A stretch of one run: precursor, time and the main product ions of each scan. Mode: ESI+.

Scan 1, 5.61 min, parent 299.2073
161.108|184
162.055|391
190.050|299
218.081|809
226.122|368
228.138|428
230.154|714
238.124|191
240.139|176
254.190|203
260.143|275
281.201|315
282.186|1000
283.188|235

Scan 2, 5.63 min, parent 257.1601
109.075|184
121.064|439
129.069|106
137.107|239
170.096|165
185.107|152
197.107|131
198.126|103
200.070|109
218.117|623
225.139|1000
226.146|794
227.151|203
242.117|147

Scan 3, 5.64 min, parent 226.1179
115.054|183
121.075|98
128.061|187
129.069|161
141.070|117
151.123|104
156.081|1000
157.084|114
167.073|85
170.096|171
185.083|132
198.128|338
199.123|288
200.130|137

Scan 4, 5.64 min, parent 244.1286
115.053|74
128.061|73
129.069|86
141.069|77
153.075|60
156.080|742
157.085|89
170.096|152
184.076|55
185.083|112
198.128|519
199.131|73
226.123|1000
227.126|162

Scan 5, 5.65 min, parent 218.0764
98.095|84
105.032|132
112.074|157
146.097|81
162.055|726
170.097|184
190.050|1000
190.084|103
191.054|89
194.130|81
198.091|81
198.128|149
200.107|113
208.147|102

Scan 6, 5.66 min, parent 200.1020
98.060|84
103.054|147
115.053|203
126.019|117
128.061|298
129.069|231
130.065|172
155.061|88
155.084|91
156.081|319
170.096|254
172.112|1000
173.116|98
198.128|323

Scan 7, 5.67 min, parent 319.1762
117.069|434
145.065|409
146.092|724
156.081|127
162.092|202
198.128|203
203.086|303
226.123|1000
227.126|131
230.096|397
242.065|129
244.135|155
260.075|329
282.185|172

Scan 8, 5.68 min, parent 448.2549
133.086|509
144.077|278
166.090|437
174.088|958
177.112|261
186.127|201
210.118|184
256.144|190
291.186|298
359.223|379
400.246|585
403.213|1000
404.218|296
405.250|180

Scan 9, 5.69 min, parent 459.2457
133.085|759
177.112|309
211.144|444
226.122|376
244.133|687
312.150|311
371.178|367
413.258|1000
414.260|338
415.205|473
416.202|308
419.182|772
457.238|325
459.240|492

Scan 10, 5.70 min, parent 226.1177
95.059|233
107.059|153
108.067|563
109.075|218
121.075|47
129.069|55
136.099|420
151.122|524
156.081|142
185.108|47
186.115|1000
187.118|102
198.127|57
199.124|54

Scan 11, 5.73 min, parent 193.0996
103.053|54
105.069|55
106.064|75
107.059|80
108.080|101
117.068|53
118.066|106
130.064|62
135.091|188
144.044|67
163.087|1000
164.091|95
189.139|60
191.118|228

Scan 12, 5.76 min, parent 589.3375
95.049|112
111.043|115
131.069|109
133.086|1000
134.088|100
175.097|133
177.112|425
195.123|110
218.117|173
221.140|104
239.151|105
247.143|114
283.175|100
589.338|207

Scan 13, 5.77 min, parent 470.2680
102.066|239
124.080|279
133.086|1000
144.077|306
146.094|165
155.098|174
166.090|303
177.112|370
188.102|176
238.000|167
240.099|162
371.266|362
424.239|299
429.253|269

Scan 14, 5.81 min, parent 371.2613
129.102|215
130.086|222
143.117|1000
147.112|455
152.143|154
157.134|145
171.112|586
185.165|344
213.160|399
260.197|522
312.229|144
331.186|156
359.265|160
371.266|251

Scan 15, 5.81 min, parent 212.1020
98.059|123
105.033|115
106.064|238
115.054|394
122.059|126
123.068|158
128.063|218
129.069|141
134.096|652
143.075|106
156.080|633
162.092|1000
170.095|179
184.112|226

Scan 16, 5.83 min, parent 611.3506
133.086|1000
140.071|129
177.112|524
195.122|86
218.118|93
239.148|99
257.129|118
275.175|72
279.111|78
283.172|81
314.138|78
446.172|94
608.330|75
611.360|151

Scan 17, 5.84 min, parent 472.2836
102.066|354
112.075|112
124.080|354
133.085|1000
140.070|530
146.094|105
155.099|370
177.112|588
199.125|186
218.118|653
221.138|227
240.098|111
257.128|595
258.132|114

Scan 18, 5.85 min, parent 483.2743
133.085|1000
140.069|165
144.076|750
166.090|614
177.112|482
188.103|404
210.118|166
221.137|262
232.129|133
265.165|159
393.237|970
394.239|240
441.198|933
442.203|224

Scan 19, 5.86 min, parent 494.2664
102.066|328
124.080|281
133.085|1000
146.094|138
155.099|294
177.112|486
199.125|156
218.118|111
221.138|190
240.100|94
243.152|88
279.110|221
448.277|76
494.271|451

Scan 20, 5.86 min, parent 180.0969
101.003|611
107.060|407
108.069|318
108.079|318
115.053|711
121.076|332
122.082|531
128.061|379
129.069|336
130.064|389
135.092|1000
142.067|318
151.063|668
152.069|341

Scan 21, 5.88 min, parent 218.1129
103.053|114
105.032|1000
112.074|140
115.053|169
122.059|196
128.061|186
129.069|405
131.049|153
140.070|737
155.085|215
157.065|103
159.044|124
172.112|511
200.107|508

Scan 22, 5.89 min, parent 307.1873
120.080|29
129.069|37
130.067|21
131.085|17
138.127|16
143.060|25
146.096|32
209.107|157
210.110|21
212.107|40
236.109|19
252.136|17
265.145|24
307.192|1000

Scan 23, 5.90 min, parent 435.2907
129.101|123
133.086|252
143.117|774
144.120|96
171.113|589
185.164|237
191.118|211
213.159|195
218.117|234
258.143|162
270.181|178
275.171|205
388.255|238
435.295|1000

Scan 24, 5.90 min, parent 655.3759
133.085|1000
155.070|55
175.097|56
177.112|421
199.096|57
221.139|132
239.149|99
243.123|56
283.176|77
287.149|55
327.201|76
331.177|64
371.227|59
415.255|68

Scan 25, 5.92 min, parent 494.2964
102.066|339
124.079|299
133.086|1000
146.092|100
155.098|384
177.111|443
199.125|173
218.118|102
221.138|180
243.151|106
448.275|111
450.290|127
466.154|89
492.248|136

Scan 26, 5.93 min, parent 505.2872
102.066|217
133.085|1000
144.076|478
166.090|544
177.112|456
188.103|382
210.115|214
221.139|194
250.159|143
446.255|203
485.267|652
486.271|240
503.267|768
503.602|447

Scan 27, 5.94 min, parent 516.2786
102.066|249
124.080|259
133.085|1000
146.093|135
155.099|309
177.112|497
199.126|155
221.139|199
243.152|84
265.165|64
471.263|133
472.266|61
476.272|273
516.283|135

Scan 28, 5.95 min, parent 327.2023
105.033|329
130.064|354
158.061|280
191.085|296
236.108|1000
237.111|628
271.132|221
280.145|365
282.103|758
283.106|287
287.154|276
288.139|355
289.142|264
325.189|249

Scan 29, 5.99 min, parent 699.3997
95.048|55
131.070|81
133.085|1000
134.089|66
155.069|73
175.096|65
177.112|344
195.123|59
221.138|89
239.149|86
283.175|72
327.202|67
331.176|60
375.200|55

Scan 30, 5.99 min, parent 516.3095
102.067|120
116.070|78
124.079|97
133.085|576
146.093|42
155.098|155
177.113|260
199.126|134
221.137|122
237.074|54
244.133|182
471.264|1000
472.267|319
473.266|100

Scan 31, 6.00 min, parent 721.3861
113.059|23
131.070|31
133.085|351
134.089|34
177.112|151
221.139|25
287.149|28
327.201|24
331.176|26
710.398|33
710.902|32
718.912|40
719.409|35
721.390|1000

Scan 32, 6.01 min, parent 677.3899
131.071|101
133.085|1000
134.088|140
137.059|93
177.112|601
178.115|133
221.137|109
232.132|158
244.131|136
275.177|112
283.176|199
323.173|120
341.190|121
503.307|108

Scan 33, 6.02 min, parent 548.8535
102.066|106
133.085|1000
144.076|666
166.090|471
177.112|552
188.103|395
199.126|95
210.116|387
221.139|246
232.131|235
244.133|203
254.143|131
545.284|125
548.858|112

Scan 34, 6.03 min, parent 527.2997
133.086|270
144.076|88
166.089|114
177.112|100
200.107|104
244.133|388
266.114|143
281.125|134
282.090|1000
283.090|119
283.179|105
284.088|96
285.196|189
525.285|117

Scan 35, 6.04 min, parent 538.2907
102.066|245
124.080|271
133.085|1000
146.094|146
155.099|305
177.112|465
199.126|214
221.138|238
243.151|111
244.133|422
245.138|104
265.166|100
293.168|121
538.297|114

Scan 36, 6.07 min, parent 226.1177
115.053|615
120.080|335
128.061|608
129.069|583
136.075|626
137.083|925
141.069|451
150.091|255
156.080|537
170.096|654
198.091|1000
198.127|573
210.092|261
211.098|234

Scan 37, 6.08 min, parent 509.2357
133.086|77
250.160|83
263.154|107
266.115|1000
267.119|147

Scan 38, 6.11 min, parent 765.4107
113.058|31
131.069|53
133.085|492
134.089|37
155.069|30
175.096|35
177.113|180
199.097|26
221.139|54
265.166|31
754.425|41
762.939|48
763.438|50
765.417|1000

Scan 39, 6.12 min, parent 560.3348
102.067|122
117.089|92
124.080|143
131.069|66
133.085|1000
134.088|79
146.093|217
155.099|203
177.113|381
199.126|211
221.139|321
244.133|71
303.185|190
347.176|87

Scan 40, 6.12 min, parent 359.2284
105.069|172
110.059|243
120.079|181
138.055|173
170.096|249
216.103|224
217.102|288
225.138|218
227.118|196
241.134|592
255.150|1000
256.152|255
343.182|381
359.231|234

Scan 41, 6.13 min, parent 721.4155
133.086|1000
134.089|155
177.112|432
190.124|204
232.133|408
275.177|308
283.174|112
303.184|148
327.202|109
335.747|257
347.175|137
378.166|166
392.163|248
491.842|149

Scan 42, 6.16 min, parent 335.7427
129.102|236
130.086|249
147.113|643
171.149|833
185.165|493
199.144|297
213.160|455
247.079|100
260.197|639
261.201|107
288.102|102
290.117|117
332.165|1000
333.168|420

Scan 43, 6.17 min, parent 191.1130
106.064|38
107.060|67
108.080|68
118.064|73
135.091|128
163.087|1000
164.090|98

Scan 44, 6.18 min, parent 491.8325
133.085|228
177.113|94
185.128|550
213.160|85
232.134|149
256.203|115
258.143|89
275.172|230
284.198|257
300.107|105
355.270|115
388.258|211
487.324|122
491.838|1000

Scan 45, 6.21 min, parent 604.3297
102.066|242
124.079|208
133.085|1000
134.088|104
146.094|89
155.099|338
177.112|612
191.117|81
199.125|238
221.139|196
232.134|124
243.152|184
265.166|103
604.334|148

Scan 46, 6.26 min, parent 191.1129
103.053|40
107.059|60
108.080|57
118.064|70
134.018|84
135.092|123
147.026|61
163.087|1000
164.090|108
174.037|55

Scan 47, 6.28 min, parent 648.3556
102.066|154
124.080|160
131.069|83
133.085|1000
146.093|74
155.098|198
177.112|403
199.126|135
221.139|214
232.133|348
243.151|101
265.166|89
275.176|223
648.363|405

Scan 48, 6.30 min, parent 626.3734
102.066|137
133.085|658
134.088|89
155.099|209
177.112|436
199.123|187
221.138|128
232.134|1000
233.139|165
243.152|90
275.175|673
276.181|110
581.096|76
606.329|67

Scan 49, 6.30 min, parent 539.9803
133.086|508
146.026|72
146.095|97
155.100|147
177.112|327
199.126|79
221.138|147
232.133|1000
233.136|108
265.165|67
275.175|810
276.178|170
449.178|72
537.161|68

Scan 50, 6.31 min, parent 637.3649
133.085|344
144.076|192
177.115|160
232.133|1000
233.136|228
268.057|188
275.175|682
276.179|143
394.177|203
442.201|135
622.264|172
634.335|167
635.343|569
635.678|622

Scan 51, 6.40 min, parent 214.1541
115.054|615
128.062|533
143.073|804
144.079|546
156.080|859
157.088|1000
158.095|468
170.096|820
172.112|480
186.092|631
186.128|716
196.112|597
198.091|520
199.099|681

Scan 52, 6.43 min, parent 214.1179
115.053|353
129.069|350
143.073|515
144.080|618
156.081|705
157.088|1000
158.095|367
170.097|699
172.112|469
186.092|667
186.128|765
196.112|533
198.092|448
199.098|546

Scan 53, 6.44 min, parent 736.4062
102.066|97
124.080|111
133.086|499
134.089|50
144.076|78
155.099|92
166.090|62
177.112|275
188.104|50
199.125|86
221.139|167
733.938|81
734.434|102
736.413|1000

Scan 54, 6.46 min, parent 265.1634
120.080|143
179.086|126
194.096|179
196.112|1000
197.117|144
206.096|133
218.097|115
220.112|181
222.124|113
223.123|273
236.141|128
237.139|501
248.144|232
263.154|111

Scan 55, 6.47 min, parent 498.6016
102.067|310
124.080|315
133.086|1000
144.076|421
146.094|207
155.099|223
166.090|498
177.112|587
188.103|355
199.125|162
210.117|249
221.138|248
232.129|181
498.607|362

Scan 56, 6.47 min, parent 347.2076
98.096|167
129.069|417
130.064|642
144.044|168
144.080|167
146.097|174
183.095|165
184.111|236
202.123|169
213.139|239
225.139|1000
226.141|169
299.212|214
329.164|291

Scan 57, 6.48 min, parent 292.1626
105.033|1000
107.049|109
108.080|120
117.069|71
121.027|110
124.074|108
129.070|148
172.078|130
199.087|122
212.107|89
216.011|299
225.138|69
234.023|211
290.154|513

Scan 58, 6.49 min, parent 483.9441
102.066|89
124.080|186
133.085|387
144.076|123
146.093|96
155.099|166
166.092|139
177.113|144
221.139|160
421.228|1000
422.230|487
439.237|112
466.275|98
482.216|104

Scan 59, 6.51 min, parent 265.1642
103.053|357
105.033|275
120.081|268
130.065|758
143.072|339
196.112|904
208.087|1000
218.096|510
219.103|322
220.111|261
222.101|337
237.138|262
244.111|260
263.154|261

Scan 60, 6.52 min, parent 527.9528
102.066|237
124.080|217
133.085|824
144.076|370
146.093|167
155.099|191
166.090|428
177.112|459
188.103|295
199.125|143
210.117|203
221.138|213
232.129|150
527.958|1000

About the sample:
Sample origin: Photorhabdus or Xenorhabdus
Instrument: impact
Preparation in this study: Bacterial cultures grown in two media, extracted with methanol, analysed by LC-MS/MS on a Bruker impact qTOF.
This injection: extract: methanol; method: Bruker impact qTOF LC-MS/MS; material: bacterial culture extract
Title: PhotoXeno Thai screen
